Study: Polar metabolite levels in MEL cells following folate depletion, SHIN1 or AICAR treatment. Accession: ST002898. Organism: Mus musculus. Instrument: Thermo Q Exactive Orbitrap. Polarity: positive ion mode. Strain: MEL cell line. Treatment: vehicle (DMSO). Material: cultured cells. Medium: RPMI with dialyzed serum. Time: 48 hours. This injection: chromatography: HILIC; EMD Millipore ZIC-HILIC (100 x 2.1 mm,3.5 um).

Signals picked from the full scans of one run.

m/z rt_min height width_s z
162.113 7.91 1.2e7 16 1
207.062 7.98 2.5e6 21 1
274.104 8.02 7.9e6 17 1
264.108 8.02 3.4e6 10 1
185.092 8.06 3.9e6 9 -
155.045 8.10 4.5e6 25 1
195.038 8.10 2.4e6 14 1
261.108 8.14 5.4e7 11 1
173.092 8.14 5.9e6 16 1
249.108 8.14 5.9e6 18 1
810.134 8.14 3.0e6 14 1
166.054 8.21 5.9e7 16 1
198.089 8.21 1.3e7 14 1
149.027 8.21 4.5e6 16 1
172.067 8.25 1.8e8 16 -
154.044 8.25 1.2e7 16 -
174.063 8.25 8.0e6 16 -
171.064 8.25 7.9e6 16 -
173.056 8.29 7.4e6 23 1
306.130 8.29 4.3e6 12 1
203.067 8.33 6.9e7 14 1
185.056 8.33 1.6e7 11 1
279.119 8.33 6.4e6 11 1
167.045 8.33 5.1e6 11 -
137.035 8.33 4.0e6 11 -
247.058 8.40 3.5e7 11 1
178.071 8.40 2.9e7 9 1
344.091 8.40 6.4e6 10 1
269.040 8.40 3.7e6 10 1
204.087 8.40 3.5e6 14 -
159.027 8.44 1.3e7 14 1
314.054 8.44 7.7e6 11 1
104.107 8.44 3.5e6 18 -
320.098 8.44 3.0e6 20 1
295.051 8.44 3.0e6 15 1
319.009 8.44 2.2e6 11 1
254.069 8.48 2.5e7 10 1
298.094 8.48 1.9e7 15 1
297.098 8.48 4.4e6 16 -
305.098 8.48 3.3e6 12 1
254.051 8.48 3.2e6 7 1
333.093 8.50 4.9e6 11 1
303.050 8.52 4.9e6 18 1
235.093 8.52 4.4e6 14 1
171.113 8.52 3.9e6 84 -
331.077 8.53 4.8e6 13 1
247.140 8.55 6.2e6 14 1
185.092 8.55 3.1e6 20 -
113.071 8.55 2.4e6 16 -
219.098 8.59 7.1e7 16 1
212.095 8.59 6.8e7 14 1
147.029 8.59 5.5e6 9 -
166.071 8.59 4.8e6 32 1
147.040 8.59 3.9e6 9 -
233.077 8.59 3.8e6 14 -
104.071 8.59 3.7e6 50 -
174.040 8.59 3.4e6 9 -
192.051 8.59 3.4e6 18 1
234.061 8.59 3.3e6 11 -
180.087 8.59 3.2e6 16 -
201.087 8.59 3.0e6 14 1
239.139 8.59 3.0e6 30 1
148.061 8.59 2.8e6 30 -
195.061 8.59 2.4e6 23 -
277.103 8.59 2.4e6 10 1
308.079 8.59 2.3e6 7 1
265.103 8.59 2.2e6 9 1
202.035 8.59 2.2e6 9 -
221.113 8.63 4.3e6 11 1
230.027 8.63 2.5e6 9 -
102.055 8.67 3.7e6 32 -
120.066 8.70 2.3e7 14 1
125.076 8.70 1.2e7 14 -
276.192 8.72 3.6e6 12 1
218.114 8.74 2.8e6 14 1
156.077 8.78 2.6e7 14 1
165.088 8.78 1.1e7 23 -
225.048 8.78 4.1e6 11 1
203.067 8.82 3.4e7 14 1
86.060 8.82 5.3e6 11 -
185.056 8.82 4.1e6 16 1
132.077 8.82 2.5e6 9 -
336.088 8.84 3.4e6 22 -
129.066 8.86 3.0e6 9 -
125.000 8.86 2.6e6 9 -
441.163 8.91 4.1e7 15 1
258.096 8.91 9.6e6 15 -
258.092 8.91 2.9e6 16 -
132.066 8.93 2.0e8 16 1
515.214 8.93 2.3e7 9 1
86.060 8.93 8.1e6 11 -
284.106 8.93 7.7e6 14 1
262.103 8.93 6.1e6 9 1
259.108 8.93 4.2e6 15 -
114.055 8.93 4.2e6 16 1
258.110 8.95 1.4e9 15 1
280.092 8.97 1.5e7 18 -
362.084 8.97 1.1e7 16 1
104.107 8.97 8.3e6 16 1
125.000 8.97 3.8e6 9 -
184.074 8.97 3.3e6 18 -
94.062 8.97 2.7e6 14 -
90.055 9.01 5.5e7 14 1
361.087 9.01 2.7e6 16 -
129.066 9.04 2.4e7 14 1
154.057 9.08 7.0e6 11 -
217.130 9.08 6.4e6 14 1
177.051 9.08 4.2e6 11 -
90.055 9.12 1.8e7 9 -
376.129 9.12 2.3e6 10 1
187.035 9.16 4.2e6 11 1
146.093 9.20 9.1e6 14 -
170.058 9.20 7.5e6 16 1
84.045 9.20 5.3e6 9 -
120.066 9.20 2.3e6 16 -
348.071 9.23 5.0e6 10 1
169.059 9.23 4.0e6 11 -
147.077 9.27 2.9e8 14 1
130.050 9.27 2.1e8 14 1
131.053 9.27 1.1e7 14 1
84.045 9.27 9.0e6 9 1
101.071 9.27 2.6e6 14 -
148.074 9.27 2.3e6 16 -
332.562 9.31 2.5e7 11 2
664.117 9.35 4.4e7 14 1
123.055 9.35 1.3e7 14 1
249.108 9.35 6.7e6 21 -
542.069 9.35 2.6e6 13 1
243.098 9.39 9.3e6 21 1
133.061 9.42 9.1e7 14 1
155.043 9.42 9.0e6 11 1
116.034 9.42 7.2e6 14 1
87.055 9.42 6.6e6 11 -
177.040 9.42 3.5e6 14 1
233.077 9.46 4.6e6 16 1
90.055 9.50 1.0e7 14 1
132.066 9.50 9.7e6 9 1
136.061 9.50 4.8e6 14 1
277.103 9.52 4.8e6 10 1
104.071 9.54 5.7e6 14 1
190.071 9.54 3.4e6 11 1
120.066 9.58 2.3e6 16 -
106.050 9.65 5.8e6 14 -
308.091 9.69 9.8e7 11 1
175.072 9.69 5.1e6 11 1
76.039 9.69 4.2e6 14 -
298.097 9.69 3.4e6 10 1
252.108 9.69 2.4e6 10 1
399.145 9.71 7.1e7 9 1
330.073 9.71 9.0e6 10 1
216.063 9.73 8.6e6 14 -
146.165 9.73 5.0e6 34 1
84.045 9.77 1.8e7 9 1
148.061 9.80 5.3e8 14 1
130.050 9.80 1.2e8 14 1
102.055 9.80 1.6e7 11 1
154.074 9.80 5.9e6 14 -
184.082 9.84 6.5e6 14 -
148.067 9.84 3.6e6 14 -
148.056 9.84 2.8e6 9 -
184.074 9.88 1.2e9 16 1
367.140 9.88 8.7e7 9 1
206.055 9.88 8.4e6 18 1
125.000 9.88 3.6e6 18 -
185.071 9.88 3.4e6 18 -
427.107 9.92 4.3e6 10 1
262.051 9.99 2.9e7 29 -
134.045 9.99 1.1e7 11 1
139.055 9.99 2.3e6 11 -
280.103 10.01 2.5e6 13 1
120.066 10.03 3.4e6 7 -
258.110 10.07 9.1e6 6 1
120.066 10.11 5.1e6 16 -
339.070 10.18 1.4e7 10 1
428.037 10.18 9.8e6 13 1
250.092 10.18 9.4e6 9 1
166.071 10.22 1.6e8 21 1
608.090 10.26 1.9e7 14 1
245.113 10.26 1.0e7 14 1
522.134 10.26 2.7e6 14 1
204.087 10.30 8.4e6 14 1
261.570 10.30 3.1e6 13 2
138.055 10.30 3.1e6 14 1
260.053 10.34 3.3e6 8 1
293.098 10.38 4.7e6 13 1
177.051 10.41 3.1e6 16 1
231.098 10.45 1.1e7 14 1
249.046 10.49 2.3e6 14 -
314.108 10.68 4.0e6 10 1
230.066 10.68 2.9e6 14 1
149.056 10.72 3.1e6 28 1
335.074 10.76 4.0e6 10 1
258.110 10.80 4.7e6 5 1
132.066 10.80 2.6e6 25 -
322.070 10.85 7.2e6 10 1
339.097 10.85 4.3e6 10 1
273.037 10.91 3.0e6 15 1
261.072 10.97 2.7e6 11 1
246.061 10.99 4.2e6 14 1
231.011 11.03 1.8e7 46 1
287.064 11.06 6.5e6 13 -
226.056 11.10 5.5e7 23 1
737.995 11.10 1.4e7 14 1
136.062 11.10 1.3e7 9 -
508.004 11.12 6.5e7 14 1
529.972 11.12 1.4e7 14 1
570.999 11.14 6.1e6 16 1
314.108 11.14 5.9e6 14 1
405.010 11.16 4.7e6 12 1
136.062 11.18 1.7e7 16 1
584.090 11.18 3.2e6 16 1
422.036 11.18 2.8e6 14 1
366.097 11.23 5.3e6 10 1
291.130 11.25 8.2e6 10 1
177.051 11.25 3.3e6 14 1
340.088 11.25 2.2e6 13 1
203.151 11.29 3.7e6 16 1
258.110 11.31 4.6e6 6 1
375.115 11.41 5.4e7 13 1
427.095 11.41 1.6e7 11 1
318.082 11.41 2.3e6 16 1
242.642 11.52 4.6e6 16 2
340.081 11.71 1.4e7 10 1
258.110 11.79 3.7e6 7 -
464.097 11.88 5.1e6 22 -
307.083 11.94 9.1e7 11 2
613.159 11.94 6.5e7 14 1
310.087 11.94 1.1e7 11 -
308.082 11.94 7.0e6 10 2
619.167 11.94 6.9e6 14 1
635.143 11.94 2.6e6 14 1
189.160 12.09 4.7e6 16 1
212.095 12.17 2.7e7 212 1
484.976 12.17 1.4e7 12 1
502.003 12.17 1.3e7 12 1
506.945 12.17 7.3e6 12 1
547.973 12.17 3.9e6 12 1
523.972 12.17 2.6e6 12 1
239.139 12.17 2.4e6 140 -
210.061 12.21 4.8e6 14 1
341.003 12.21 3.8e6 14 1
322.993 12.23 5.1e6 13 1
215.016 12.29 7.9e6 14 1
356.076 12.44 5.3e6 10 1
483.992 12.48 8.8e6 13 1
505.961 12.48 3.4e6 13 1
258.110 12.60 2.9e6 5 1
161.129 12.67 2.6e6 16 1
306.076 12.87 1.3e7 13 1
146.165 12.87 2.5e6 23 1
467.108 13.12 2.3e6 10 1
523.999 13.15 5.0e6 15 1
455.081 13.27 3.1e6 10 1
155.127 13.44 1.1e7 16 -
137.104 13.44 4.6e6 18 -
246.181 13.47 6.0e6 18 1
146.165 13.89 7.4e6 71 -
175.119 13.91 2.2e8 26 1
176.116 13.91 3.3e6 25 1
185.127 13.94 3.1e7 25 -
130.098 13.94 7.3e6 21 1
127.098 13.94 5.2e6 19 1
118.086 14.08 3.6e6 222 -
158.165 14.78 2.8e6 51 1
158.165 15.13 2.3e6 25 -
146.165 16.47 6.9e6 111 -
135.077 17.50 3.9e6 25 -
129.957 17.83 3.2e6 27 -
632.848 17.86 3.1e6 18 1
234.918 17.88 9.3e7 24 -
274.910 17.88 7.2e7 23 -
380.875 17.88 2.3e7 21 1
296.918 17.88 8.4e6 24 1
570.847 17.88 5.3e6 20 1
508.847 17.88 5.1e6 18 1
380.900 17.88 3.7e6 23 -
548.866 17.88 3.6e6 18 1
358.893 17.88 3.6e6 20 -
614.811 17.88 3.5e6 20 -
658.775 17.88 2.9e6 20 1
530.830 17.90 3.9e6 19 -
698.793 17.90 2.5e6 18 1
716.830 17.90 2.3e6 18 -
402.883 17.91 1.2e7 21 -
424.865 17.91 1.0e7 20 -
486.865 17.91 5.9e6 21 -
464.883 17.91 4.8e6 21 -
340.882 17.93 3.6e7 21 -
318.900 17.93 1.6e7 23 1
446.846 17.93 1.6e7 20 1
486.839 17.93 8.3e6 19 1
552.811 17.93 7.9e6 20 1
208.939 17.93 7.2e6 26 -
252.928 17.93 5.8e6 24 1
592.829 17.93 4.1e6 20 1
314.903 17.93 3.9e6 20 1
654.830 17.93 3.8e6 18 -
526.884 17.93 3.6e6 21 1
636.793 17.93 3.1e6 18 1
676.811 17.93 2.9e6 20 1
592.803 17.93 2.7e6 20 1
128.954 17.95 2.8e8 27 -
168.946 17.95 3.8e7 26 1
396.849 18.07 4.9e6 14 1
462.821 18.07 3.3e6 13 1
356.856 18.09 7.1e6 14 1
290.884 18.12 1.4e7 14 1
334.874 18.14 3.8e6 14 1
144.928 18.16 8.9e7 16 1
250.892 18.16 2.3e7 13 1
184.920 18.16 1.2e7 13 1
372.830 18.19 3.9e6 10 1
412.823 18.19 2.4e6 11 1
266.866 18.21 1.2e7 13 1
306.858 18.21 7.4e6 10 1
78.956 18.21 5.6e6 10 -
350.848 18.21 2.2e6 10 -
200.894 18.24 7.3e6 14 -
322.832 18.26 4.3e6 11 1
160.902 18.31 4.7e7 17 1
282.840 18.31 8.3e6 13 1
338.806 18.31 2.3e6 12 1
94.930 18.33 8.8e6 17 -
216.868 18.33 4.9e6 16 -
298.814 18.36 5.2e6 15 -
176.876 18.40 3.1e7 19 1
250.051 18.48 4.4e6 35 -
94.930 18.53 6.8e6 9 -
188.176 19.62 1.8e7 124 1
